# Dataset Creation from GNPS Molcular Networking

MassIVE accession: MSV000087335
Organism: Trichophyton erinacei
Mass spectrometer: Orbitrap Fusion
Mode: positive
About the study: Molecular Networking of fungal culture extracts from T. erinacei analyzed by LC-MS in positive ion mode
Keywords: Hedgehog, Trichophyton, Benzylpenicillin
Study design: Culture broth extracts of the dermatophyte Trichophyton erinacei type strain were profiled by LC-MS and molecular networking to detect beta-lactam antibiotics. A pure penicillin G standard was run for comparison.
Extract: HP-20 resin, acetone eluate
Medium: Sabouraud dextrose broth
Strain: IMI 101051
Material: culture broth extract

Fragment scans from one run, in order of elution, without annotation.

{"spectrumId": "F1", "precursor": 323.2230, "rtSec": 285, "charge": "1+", "mz": [96.0450, 164.0791, 165.1141, 210.1231, 211.1341, 226.0020, 255.1731, 277.2271, 278.1890, 305.2261], "I": [7, 85, 6, 58, 6, 2, 2, 100, 24, 3]}

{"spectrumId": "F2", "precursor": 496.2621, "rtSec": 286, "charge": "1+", "mz": [155.0200, 229.1861, 286.2131, 287.1050, 301.0070, 365.2621, 409.1931, 410.2721, 478.3371, 479.2310], "I": [18, 44, 100, 12, 15, 26, 56, 16, 59, 8]}

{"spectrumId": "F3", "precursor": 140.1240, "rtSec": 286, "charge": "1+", "mz": [78.9490, 84.0651, 93.1091, 95.1280, 96.0791, 97.0721, 112.1321, 120.0910, 122.1051, 123.0751], "I": [2, 100, 6, 6, 12, 4, 41, 4, 96, 5]}

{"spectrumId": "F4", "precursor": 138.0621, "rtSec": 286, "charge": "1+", "mz": [70.0320, 82.0430, 93.9720, 96.1230, 110.1071, 111.0180, 120.0101, 121.0480, 123.0930, 124.0460], "I": [57, 3, 11, 4, 100, 4, 19, 16, 5, 4]}

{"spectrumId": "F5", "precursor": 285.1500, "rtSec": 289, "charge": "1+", "mz": [195.1480, 196.0961, 207.1061, 208.1140, 224.1491, 225.1351, 249.1190, 255.1421, 267.1510, 268.1051], "I": [100, 15, 17, 4, 3, 12, 5, 3, 14, 3]}

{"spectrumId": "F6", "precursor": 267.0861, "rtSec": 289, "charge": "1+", "mz": [182.1161, 195.1721, 207.1281, 208.1350, 219.2101, 221.1571, 223.0510, 238.2031, 239.0841, 249.0881], "I": [31, 18, 100, 31, 20, 32, 22, 15, 28, 47]}

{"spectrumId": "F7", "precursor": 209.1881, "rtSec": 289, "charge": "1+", "mz": [70.0791, 84.0001, 112.1111, 125.0551, 126.0760, 153.0441, 154.0351, 181.1901, 182.0931, 193.0851], "I": [15, 39, 6, 100, 6, 13, 3, 57, 4, 4]}

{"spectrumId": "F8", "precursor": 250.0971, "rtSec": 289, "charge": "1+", "mz": [137.0921, 191.0801, 208.2131, 209.1801, 221.1501, 222.1330, 223.0821, 231.1541, 232.1901, 233.1631], "I": [12, 51, 10, 100, 60, 25, 18, 21, 41, 9]}

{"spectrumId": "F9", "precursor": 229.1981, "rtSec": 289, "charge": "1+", "mz": [68.0151, 82.0401, 110.1101, 120.0770, 130.0531, 144.0390, 185.1691, 193.1081, 211.1801, 212.1631], "I": [11, 7, 100, 5, 9, 3, 15, 4, 13, 14]}

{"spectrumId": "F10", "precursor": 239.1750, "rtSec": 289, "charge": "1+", "mz": [110.0721, 165.1461, 182.0901, 183.0901, 194.2461, 195.1210, 196.0961, 211.1480, 221.1861, 222.1850], "I": [10, 12, 8, 10, 6, 100, 13, 62, 16, 4]}

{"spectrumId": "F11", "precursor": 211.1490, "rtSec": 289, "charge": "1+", "mz": [67.9901, 110.1361, 150.1231, 152.0770, 165.1250, 167.0810, 182.1621, 183.1681, 193.1441, 194.1560], "I": [7, 100, 12, 10, 11, 12, 51, 56, 80, 25]}

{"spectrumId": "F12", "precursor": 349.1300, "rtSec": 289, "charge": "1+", "mz": [202.1641, 229.0611, 234.1211, 259.0710, 271.1481, 276.0951, 301.0540, 330.1000, 331.1271, 332.0951], "I": [13, 100, 9, 7, 20, 21, 7, 12, 84, 66]}

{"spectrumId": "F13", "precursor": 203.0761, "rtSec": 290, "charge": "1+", "mz": [100.0291, 115.9680, 143.9671, 145.9431, 156.9981, 157.9951, 160.0911, 162.0081, 163.0161, 185.0060], "I": [21, 10, 43, 5, 57, 13, 13, 100, 5, 16]}

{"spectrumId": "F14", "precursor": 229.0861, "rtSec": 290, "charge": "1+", "mz": [156.0171, 157.0570, 168.0960, 169.0700, 170.0160, 183.0871, 184.1061, 185.0631, 201.0681, 202.1881], "I": [94, 7, 49, 6, 6, 100, 14, 17, 5, 5]}

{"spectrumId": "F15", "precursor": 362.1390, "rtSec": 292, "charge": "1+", "mz": [236.1191, 237.1171, 262.1261, 274.1190, 292.0880, 302.0660, 319.1100, 320.1111, 334.1400, 344.0910], "I": [100, 10, 35, 10, 9, 22, 8, 41, 23, 21]}

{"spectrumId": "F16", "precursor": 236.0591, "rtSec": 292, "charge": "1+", "mz": [93.0791, 109.1141, 120.0741, 148.0710, 164.0681, 176.0501, 177.0200, 190.0801, 208.0671, 218.1331], "I": [6, 14, 76, 22, 7, 100, 4, 4, 6, 18]}

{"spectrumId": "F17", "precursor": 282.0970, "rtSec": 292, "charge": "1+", "mz": [122.0110, 166.1451, 182.0590, 196.2030, 198.1260, 208.0850, 223.1930, 226.0201, 254.0490, 264.0480], "I": [7, 25, 100, 9, 6, 10, 7, 9, 24, 8]}

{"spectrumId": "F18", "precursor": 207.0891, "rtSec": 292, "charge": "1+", "mz": [135.9380, 179.0881, 180.0180, 181.2090, 190.1450, 192.1651, 193.1091, 203.0700, 205.0530], "I": [3, 5, 7, 2, 5, 2, 100, 12, 6]}

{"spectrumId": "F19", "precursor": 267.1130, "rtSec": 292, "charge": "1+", "mz": [182.1051, 197.0831, 207.1171, 208.0921, 221.1901, 223.0871, 237.1090, 239.0620, 249.0961, 250.1050], "I": [72, 32, 95, 84, 61, 33, 27, 27, 100, 36]}

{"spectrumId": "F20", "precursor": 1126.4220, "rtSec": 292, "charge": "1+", "mz": [535.1540, 819.3130, 859.3160, 888.2971, 898.3160, 916.3821, 917.3500, 1029.3051, 1098.4360, 1108.4021], "I": [18, 15, 29, 24, 22, 100, 33, 26, 19, 75]}

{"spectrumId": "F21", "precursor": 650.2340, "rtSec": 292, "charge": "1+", "mz": [480.1481, 481.1450, 535.2550, 536.2390, 584.3361, 607.2390, 614.1671, 615.4850, 632.2170, 633.2271], "I": [40, 16, 13, 17, 19, 18, 51, 31, 100, 80]}

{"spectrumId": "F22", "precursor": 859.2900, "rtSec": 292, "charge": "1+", "mz": [535.2001, 552.3441, 592.1690, 649.2731, 650.2340, 689.2151, 744.1390, 762.3541, 831.2460, 841.3680], "I": [23, 22, 41, 72, 30, 26, 21, 60, 22, 100]}

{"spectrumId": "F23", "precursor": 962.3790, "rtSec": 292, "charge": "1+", "mz": [454.1371, 509.1991, 677.2621, 816.6100, 847.2330, 859.3620, 926.3470, 943.3760, 944.3690, 945.3290], "I": [7, 6, 7, 7, 6, 10, 18, 13, 100, 29]}

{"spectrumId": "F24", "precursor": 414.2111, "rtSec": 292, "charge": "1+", "mz": [142.0750, 211.1121, 268.2241, 300.0160, 301.0731, 311.0930, 317.1111, 318.1161, 397.2290, 398.1041], "I": [7, 6, 6, 19, 9, 7, 100, 35, 45, 11]}

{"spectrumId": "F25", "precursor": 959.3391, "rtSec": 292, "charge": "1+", "mz": [779.2610, 797.3481, 885.5421, 896.0671, 906.2281, 923.3381, 932.3110, 941.2321, 942.2110, 949.9471], "I": [17, 35, 24, 18, 16, 48, 18, 100, 85, 16]}

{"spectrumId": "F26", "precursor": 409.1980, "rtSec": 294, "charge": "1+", "mz": [244.1371, 265.1861, 343.1730, 344.1811, 373.1850, 390.2310, 391.1820, 392.2630], "I": [1, 13, 84, 4, 8, 6, 100, 3]}

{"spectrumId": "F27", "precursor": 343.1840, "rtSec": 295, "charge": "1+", "mz": [127.1600, 150.0821, 151.0610, 196.1351, 198.0941, 244.0571, 245.1071, 297.1951, 298.2130, 325.1981], "I": [4, 94, 8, 13, 11, 100, 18, 66, 17, 2]}

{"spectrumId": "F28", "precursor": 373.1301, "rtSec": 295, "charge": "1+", "mz": [229.2040, 325.1710, 326.1781, 327.1390, 343.1701, 344.1790, 345.2021, 354.2010, 355.1780, 356.1471], "I": [4, 16, 8, 3, 7, 3, 3, 4, 100, 11]}

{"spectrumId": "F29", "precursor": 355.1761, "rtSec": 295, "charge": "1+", "mz": [166.1691, 196.1250, 258.1920, 261.2050, 307.1551, 308.2141, 309.2031, 325.1910, 337.1731, 338.0940], "I": [15, 18, 10, 10, 100, 9, 12, 7, 43, 8]}

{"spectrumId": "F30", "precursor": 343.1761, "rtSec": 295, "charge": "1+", "mz": [150.0751, 151.0781, 196.1080, 198.1150, 199.0320, 244.0691, 245.0631, 297.1071, 298.1011, 325.1211], "I": [100, 17, 14, 11, 6, 95, 22, 90, 28, 8]}
